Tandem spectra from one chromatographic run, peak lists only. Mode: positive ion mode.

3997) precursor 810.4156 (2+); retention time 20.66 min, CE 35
strong (>30%): 736.387 737.006 802.035 679.759 680.468 1164.488
medium (5-30%): 1165.567 1221.476 788.565 787.822 665.832 1065.454 723.080 666.597 722.358 801.344 1222.493 994.451 793.615 1066.436 727.657
weak (<5%): 792.769

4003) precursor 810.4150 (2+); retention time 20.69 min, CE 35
strong (>30%): 736.565 680.024 801.818
medium (5-30%): 1164.494 788.130 722.595 666.039 1165.555 1065.413 1221.477 802.497 737.470 681.005 1222.526
weak (<5%): 1066.455 994.383 793.139 727.843 794.076 308.119 995.433 1166.615

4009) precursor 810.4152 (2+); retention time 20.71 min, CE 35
strong (>30%): 736.563 801.808 680.501 679.753
medium (5-30%): 1164.452 788.059 1165.452 666.012 722.589 737.449 802.509 1065.488 1221.543
weak (<5%): 1066.521 1222.583 994.500 793.155 308.295 728.043 794.029 456.301 1358.541

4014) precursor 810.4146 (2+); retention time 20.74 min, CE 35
strong (>30%): 736.596 680.053
medium (5-30%): 1164.462 737.594 722.636 666.059 788.131 1165.484 681.027 801.678 1221.500 1065.430 793.171 1222.518
weak (<5%): 1066.536 1166.489 994.385 794.129 789.076 667.021 728.457 727.657

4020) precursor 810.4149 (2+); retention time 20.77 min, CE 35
strong (>30%): 736.586 680.051
medium (5-30%): 1164.418 737.566 788.043 801.753 722.615 666.085 680.989 1165.509 1065.482 793.219 1221.438 1222.539
weak (<5%): 1166.531 723.580 789.037 1066.432 994.558 667.019 794.123 308.208

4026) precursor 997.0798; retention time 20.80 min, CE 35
strong (>30%): 438.959 491.061 383.059 337.073 463.109 484.920 339.043 498.990 466.976
medium (5-30%): 410.995 303.079 517.022 978.870 452.984 440.074 492.126 643.025 480.973 313.002 456.903 365.134 367.125

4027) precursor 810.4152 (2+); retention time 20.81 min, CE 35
strong (>30%): 736.328 737.025 801.820 679.851 680.491 1164.486 788.125
medium (5-30%): 1165.518 722.612 802.609 1221.444 1065.441 666.459 665.822 1222.582 1066.460 994.450 793.039 727.793
weak (<5%): 456.226 538.280 789.013

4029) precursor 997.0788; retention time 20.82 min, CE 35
strong (>30%): 438.944 491.060 383.063 463.023 337.074 484.987 466.898 339.060
medium (5-30%): 410.969 498.988 303.123 978.754 439.959 516.954 643.038 480.988 453.034 367.119 384.093 420.945 329.125 492.104

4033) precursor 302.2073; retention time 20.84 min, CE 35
strong (>30%): 171.007
medium (5-30%): 143.102 283.984
weak (<5%): 239.236

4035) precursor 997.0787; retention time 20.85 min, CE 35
strong (>30%): 438.930 491.041 383.047 484.953 463.074 337.082 466.961 410.987
medium (5-30%): 339.091 498.998 452.974 303.046 978.914 492.072 517.054 481.119 457.029 439.971 367.032 643.103 395.022 946.816

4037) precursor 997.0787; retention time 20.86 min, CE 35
strong (>30%): 438.946 491.066 383.054 484.951 337.065 466.941 463.069
medium (5-30%): 339.094 410.995 498.964 303.099 978.806 452.967 492.098 367.062 516.942 643.010 481.007 439.933 384.044 457.004 463.966

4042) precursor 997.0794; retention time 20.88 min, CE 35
strong (>30%): 438.971 491.025 383.078 484.963 337.096 463.054 466.982
medium (5-30%): 339.118 303.110 498.977 410.915 453.045 978.766 492.127 516.892 480.939 642.948 395.016 439.891 457.014 311.135 473.014

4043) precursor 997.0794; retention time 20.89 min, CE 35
strong (>30%): 491.094 438.950 383.039 337.011 484.942 462.976 466.897 339.087
medium (5-30%): 410.964 498.884 978.829 452.929 303.110 439.972 516.998 480.963 642.993 367.075 384.094 492.094 457.034 393.135

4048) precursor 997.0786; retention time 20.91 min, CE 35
strong (>30%): 491.058 438.973 383.019 484.920 337.021 463.054 466.900 339.106
medium (5-30%): 498.894 410.941 978.793 516.936 303.129 453.011 439.995 642.995 491.997 367.110 456.847 480.983 313.052 392.993

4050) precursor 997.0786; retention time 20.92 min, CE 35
strong (>30%): 491.009 438.964 382.987 337.069 484.863 463.055 339.074 466.911
medium (5-30%): 498.943 978.862 303.148 492.010 410.976 516.924 453.078 642.912 439.899 367.193 312.971 384.075 457.047 480.873

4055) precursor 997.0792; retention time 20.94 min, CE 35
strong (>30%): 491.057 438.905 383.059 484.956 463.073 337.040 466.973
medium (5-30%): 339.129 978.801 498.974 411.046 303.093 516.946 643.027 452.939 492.125 366.997 439.967 480.988 313.054 456.994 329.072

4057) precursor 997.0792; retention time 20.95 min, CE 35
strong (>30%): 491.030 438.966 383.102
medium (5-30%): 492.170 439.938 410.940 337.033 466.958 484.972 463.083 339.078 303.084 979.937 978.875 384.039 498.997 516.986 452.958 367.040 337.964 467.997 481.014

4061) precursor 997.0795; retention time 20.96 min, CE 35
strong (>30%): 491.080 438.956 383.034 466.966 337.057 484.932 463.055
medium (5-30%): 410.999 339.031 498.923 303.094 978.833 516.912 492.063 452.970 439.947 367.123 473.052 643.045 329.087 395.124 365.143

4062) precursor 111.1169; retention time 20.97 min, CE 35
strong (>30%): 69.016
weak (<5%): 83.106 55.007 57.082

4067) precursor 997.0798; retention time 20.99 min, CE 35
strong (>30%): 491.040 438.983 383.074 484.993 463.183 337.097 466.964
medium (5-30%): 339.082 499.004 411.147 303.076 978.856 481.074 516.956 439.978 492.072 452.982 456.954 367.128 643.033 313.049 472.988

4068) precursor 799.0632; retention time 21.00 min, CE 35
strong (>30%): 337.074
medium (5-30%): 338.037 319.041 781.029 463.050 273.019
weak (<5%): 245.029 445.081 247.125 235.139 275.169 301.022 782.087 762.833 263.143 426.983 291.058 780.367 303.103 319.981 257.135 464.150

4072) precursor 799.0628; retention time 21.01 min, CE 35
strong (>30%): 336.970
medium (5-30%): 338.027 318.990 463.023 780.977 272.955
weak (<5%): 245.073 445.089 275.062 235.072 301.002 247.028 782.117 762.894 291.082 427.057 303.094 263.090 320.017 464.086

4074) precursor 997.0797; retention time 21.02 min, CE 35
strong (>30%): 490.988 438.967 383.011 484.957 463.055 466.893 337.067
medium (5-30%): 339.109 978.828 410.961 303.140 516.965 453.031 498.996 367.058 456.923 439.960 473.031 492.163 395.151 642.963 311.202

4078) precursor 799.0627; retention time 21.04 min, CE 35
strong (>30%): 337.053
medium (5-30%): 319.035 337.963 463.073 780.936
weak (<5%): 272.999 275.142 245.081 235.141 444.986 291.041 247.037 301.063 762.933 782.010 303.111 263.082 427.045 399.138 463.968 320.129

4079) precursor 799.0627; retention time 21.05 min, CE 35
strong (>30%): 337.029
medium (5-30%): 338.063 319.040 780.956 463.065 273.026
weak (<5%): 445.003 235.046 275.093 245.056 301.003 762.969 247.019 781.959 291.056 339.154 782.973 320.132 427.083 321.118 263.092 764.049

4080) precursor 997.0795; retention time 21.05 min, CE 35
strong (>30%): 490.993 438.967 383.070 463.051 337.059 484.968
medium (5-30%): 978.818 339.061 467.007 303.095 516.959 410.989 499.000 492.059 453.091 367.039 439.971 481.068 413.057 302.129 642.984 456.940

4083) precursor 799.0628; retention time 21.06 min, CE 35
strong (>30%): 337.054
medium (5-30%): 319.053 780.936 338.053 463.080 273.060
weak (<5%): 275.097 445.016 245.083 235.057 762.855 300.988 247.132 291.021 303.107 781.943 263.073 426.986 320.126 464.153 763.988

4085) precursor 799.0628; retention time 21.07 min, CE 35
strong (>30%): 337.043
medium (5-30%): 338.107 319.053 780.890 463.041 273.015
weak (<5%): 245.043 275.148 444.970 301.022 235.049 339.077 247.130 263.090 762.911 782.067 427.020 291.091 464.005 765.151 446.116

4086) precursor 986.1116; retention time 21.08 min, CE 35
strong (>30%): 798.950
medium (5-30%): 780.949
weak (<5%): 337.044 967.664

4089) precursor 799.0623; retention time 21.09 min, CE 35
strong (>30%): 337.029
medium (5-30%): 319.076 338.052 463.064 780.920 273.003
weak (<5%): 275.167 234.998 445.042 245.024 782.094 301.062 247.163 762.925 291.039 263.088 303.141 426.999 464.122 399.119 320.067 763.996

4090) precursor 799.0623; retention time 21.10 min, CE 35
strong (>30%): 337.030
medium (5-30%): 338.068 319.015 780.995 463.079 272.998
weak (<5%): 275.143 235.072 245.063 445.064 762.956 247.119 301.128 782.165 291.048 427.156 339.147 464.131 263.067 320.099 274.063

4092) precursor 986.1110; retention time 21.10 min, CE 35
strong (>30%): 798.919
medium (5-30%): 780.945
weak (<5%): 800.068 337.074

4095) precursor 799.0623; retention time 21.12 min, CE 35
strong (>30%): 337.027
medium (5-30%): 338.118 319.071 780.939 463.070 272.972
weak (<5%): 445.021 245.073 275.035 235.145 247.100 301.055 782.042 290.959 762.856 263.011 427.037 320.042 303.122 257.062 464.095 274.105

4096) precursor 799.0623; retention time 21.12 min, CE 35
strong (>30%): 337.054
medium (5-30%): 338.087 319.017 780.979 463.104 273.033
weak (<5%): 275.043 245.053 445.031 235.055 247.068 781.964 291.016 301.029 762.973 339.045 464.124 320.050 263.018 783.020 427.116

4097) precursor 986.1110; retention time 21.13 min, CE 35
strong (>30%): 798.967
weak (<5%): 780.978 337.102

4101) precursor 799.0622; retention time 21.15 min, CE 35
strong (>30%): 337.041
medium (5-30%): 338.047 319.040 780.985 463.074 273.006
weak (<5%): 275.076 445.107 245.038 247.128 301.023 235.100 781.964 290.993 762.977 263.096 303.040 464.160 427.062 320.015

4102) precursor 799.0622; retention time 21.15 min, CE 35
strong (>30%): 337.013
medium (5-30%): 338.041 319.018 781.012 463.044 272.993
weak (<5%): 275.087 235.114 245.067 444.994 339.147 247.053 782.088 762.980 301.097 291.113 427.037 263.050 320.053 780.391 782.984 464.055

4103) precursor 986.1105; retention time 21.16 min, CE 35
strong (>30%): 798.956
medium (5-30%): 780.966
weak (<5%): 337.152 799.945

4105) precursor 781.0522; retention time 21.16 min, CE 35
strong (>30%): 337.031 319.006
medium (5-30%): 445.125 272.997 245.035 235.124 301.120
weak (<5%): 275.125 247.153 762.981 291.093 219.147 427.002 263.078 463.118 417.080 398.996 401.028 619.075 744.943 734.937 257.117

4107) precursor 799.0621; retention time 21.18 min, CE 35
strong (>30%): 337.059
medium (5-30%): 338.044 319.025 780.935 463.053 272.983
weak (<5%): 235.029 245.034 300.996 275.025 444.993 247.124 781.953 762.822 291.010 263.087 427.101 464.110 303.126 320.088 399.042

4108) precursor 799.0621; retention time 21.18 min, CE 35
strong (>30%): 337.062
medium (5-30%): 338.068 319.025 780.910 463.067 273.077
weak (<5%): 275.075 235.052 245.044 445.018 301.105 782.023 247.062 762.990 339.115 263.063 291.010 464.158 427.010 320.059 446.085

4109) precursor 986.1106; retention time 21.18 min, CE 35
strong (>30%): 798.971
medium (5-30%): 780.914
weak (<5%): 799.944 337.125

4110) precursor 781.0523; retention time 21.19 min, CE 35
strong (>30%): 337.026
medium (5-30%): 319.016 445.046 338.075 273.036 245.042 235.010
weak (<5%): 300.989 275.118 247.064 762.888 291.008 446.079 320.079 263.117 219.132 462.966 426.912 257.117 399.151 274.196

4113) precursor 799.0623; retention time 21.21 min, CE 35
strong (>30%): 337.029
medium (5-30%): 338.118 319.057 780.995 463.023 273.032
weak (<5%): 275.128 245.086 301.078 445.045 234.989 247.162 782.050 762.947 303.145 291.000 263.133 257.068 320.140 427.051 274.146

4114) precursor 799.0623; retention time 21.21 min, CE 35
strong (>30%): 337.055
medium (5-30%): 337.991 319.051 780.932 463.031 273.020 445.043
weak (<5%): 275.135 245.070 235.072 301.043 782.088 762.968 339.112 247.042 290.942 427.087 263.055 320.068 464.055 274.198

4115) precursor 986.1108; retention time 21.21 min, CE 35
strong (>30%): 798.961
weak (<5%): 780.962 337.020 800.072

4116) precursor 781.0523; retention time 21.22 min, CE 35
strong (>30%): 336.975
medium (5-30%): 319.015 445.052 337.967 273.100 245.021 234.989
weak (<5%): 301.120 291.120 247.097 320.066 762.867 446.130 275.170 263.104 426.969 219.131 399.114 463.046 636.889 618.852 763.961

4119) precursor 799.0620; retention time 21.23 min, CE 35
strong (>30%): 337.029
medium (5-30%): 338.000 318.975 780.917 463.026 273.106
weak (<5%): 245.021 275.140 444.959 782.083 300.973 235.122 247.026 762.841 290.992 263.152 427.038 303.153 320.020 399.083

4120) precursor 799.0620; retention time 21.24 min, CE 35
strong (>30%): 336.996
medium (5-30%): 338.116 318.985 780.948 463.056
weak (<5%): 273.042 445.008 275.060 245.140 235.064 300.994 782.072 247.046 339.148 762.961 320.079 291.086 427.068 464.163 263.120

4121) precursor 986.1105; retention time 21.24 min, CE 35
strong (>30%): 798.969
medium (5-30%): 780.972
weak (<5%): 337.046

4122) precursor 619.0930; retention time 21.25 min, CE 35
strong (>30%): 237.081 448.993 279.091
medium (5-30%): 261.118 191.073 430.983 209.140 296.979
weak (<5%): 213.021 233.135 219.070 450.125 243.139 193.140 319.097 466.915 221.106 600.981

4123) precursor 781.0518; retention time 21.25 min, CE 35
strong (>30%): 337.061
medium (5-30%): 319.000 445.083 273.031 235.028 245.090 301.057
weak (<5%): 763.012 247.018 275.095 291.000 463.081 263.134 219.096 427.059 257.064 618.884 353.218 399.149 371.084 381.029

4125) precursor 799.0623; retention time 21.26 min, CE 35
strong (>30%): 337.052
medium (5-30%): 319.051 338.136 780.946 463.020
weak (<5%): 273.039 275.127 245.057 444.970 235.024 782.060 247.034 762.830 301.003 426.924 263.105 291.113 303.090 464.172

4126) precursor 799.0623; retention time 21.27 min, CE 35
strong (>30%): 337.076
medium (5-30%): 338.080 319.026 780.909 463.063 273.013
weak (<5%): 275.169 245.032 445.054 301.096 235.050 781.954 339.088 762.875 263.064 247.172 291.082 320.024 427.070 763.954

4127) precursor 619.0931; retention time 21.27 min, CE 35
strong (>30%): 237.083 449.011
medium (5-30%): 279.005 261.028 191.123 297.042 209.108
weak (<5%): 431.124 213.055 233.089 450.146 219.143 243.130 193.134 305.089 430.455 205.136 466.799 319.156 215.076 207.200 220.978

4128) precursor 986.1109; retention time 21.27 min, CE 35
strong (>30%): 798.971
weak (<5%): 781.037 337.038 799.896

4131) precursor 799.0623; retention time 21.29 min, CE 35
strong (>30%): 337.003
medium (5-30%): 319.006 780.891 338.090 463.062 273.067
weak (<5%): 245.141 275.136 235.142 301.024 781.980 444.926 762.993 247.042 291.041 263.087 320.086 427.041 618.992

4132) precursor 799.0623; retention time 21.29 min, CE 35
strong (>30%): 337.027
medium (5-30%): 338.021 780.921 319.001 463.095 272.973
weak (<5%): 445.038 275.099 245.106 235.110 781.979 300.944 247.168 762.926 290.992 339.141 263.158 464.170 763.989 320.025 426.998 246.195

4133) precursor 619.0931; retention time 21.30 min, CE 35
strong (>30%): 237.035 449.010 279.005
medium (5-30%): 261.075 191.131 431.023 297.102 213.062 209.052
weak (<5%): 233.163 219.048 450.087 243.086 467.172 221.199 600.866 305.102 319.206 205.144

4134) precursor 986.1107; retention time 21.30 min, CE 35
strong (>30%): 798.967
weak (<5%): 780.966 337.123 967.498 799.922

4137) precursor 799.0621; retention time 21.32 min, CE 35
strong (>30%): 337.050
medium (5-30%): 780.921 338.116 319.021 273.110 463.031 275.121
weak (<5%): 245.087 445.101 235.024 781.968 247.131 301.139 762.930 291.218 263.032 427.006 464.118 320.174 399.000

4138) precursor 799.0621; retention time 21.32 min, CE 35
strong (>30%): 337.025
medium (5-30%): 338.073 318.982 780.913 463.013 273.029
weak (<5%): 275.080 245.018 781.876 444.941 301.086 247.109 762.891 235.035 291.085 339.043 263.053 320.093 464.033 426.979 274.105

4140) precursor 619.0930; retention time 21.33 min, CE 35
strong (>30%): 237.089 449.014 279.028
medium (5-30%): 261.140 191.151 297.002 431.023 209.115
weak (<5%): 212.942 233.176 450.131 600.975 219.096 319.126 243.074 305.090 193.070 467.231 221.120 238.177 466.536

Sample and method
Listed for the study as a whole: Jatropha curcas, blank sample
MS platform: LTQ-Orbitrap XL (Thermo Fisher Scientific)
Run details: organism: Jatropha curcas; dev stage: stage 2; isolate: KDRI2022_SE15_JC0002; tissue: fruit
Title: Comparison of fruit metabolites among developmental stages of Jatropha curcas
